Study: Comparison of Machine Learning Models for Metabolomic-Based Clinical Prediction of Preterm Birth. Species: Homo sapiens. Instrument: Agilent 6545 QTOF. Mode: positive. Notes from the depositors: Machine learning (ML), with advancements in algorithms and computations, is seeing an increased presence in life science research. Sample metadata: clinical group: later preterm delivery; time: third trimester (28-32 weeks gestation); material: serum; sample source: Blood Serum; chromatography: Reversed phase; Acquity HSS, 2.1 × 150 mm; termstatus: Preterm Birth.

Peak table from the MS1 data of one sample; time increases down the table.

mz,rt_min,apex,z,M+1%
140.951,10.65,1.5e3,-,-
236.164,10.65,5.2e3,1,14
464.312,10.65,2.9e3,1,23
101.950,10.65,1.1e3,-,-
277.179,10.66,2.9e3,1,22
399.249,10.66,2.7e3,1,22
199.093,10.66,1.1e3,-,-
558.679,10.66,1.0e3,-,-
479.313,10.66,9.6e2,-,-
178.580,10.67,2.0e3,2,18
262.143,10.67,1.3e3,-,-
142.976,10.67,8.8e2,-,-
481.297,10.67,8.0e2,-,-
559.373,10.68,1.4e3,-,-
365.134,10.69,2.5e3,1,25
685.462,10.69,1.3e3,-,-
465.955,10.69,1.7e3,-,-
687.438,10.70,3.0e3,-,-
283.223,10.71,1.3e3,-,-
544.004,10.71,1.2e3,-,-
466.289,10.71,1.5e3,-,-
559.876,10.71,8.8e2,-,-
687.940,10.72,2.3e3,-,-
688.518,10.72,1.7e3,-,-
567.887,10.72,6.0e3,2,56
571.368,10.72,2.4e3,-,-
684.960,10.72,1.9e3,-,-
311.197,10.72,1.5e3,1,19
503.353,10.73,1.5e3,-,-
883.594,10.75,2.9e3,-,-
70.991,10.75,2.0e3,-,-
454.294,10.75,1.8e3,-,-
327.249,10.75,1.8e3,1,18
371.275,10.75,1.2e3,1,25
124.964,10.75,1.1e3,-,-
688.441,10.75,1.0e3,-,-
568.890,10.75,1.3e3,-,-
450.814,10.76,5.8e3,2,45
442.300,10.76,1.3e3,2,49
884.597,10.77,1.1e3,-,-
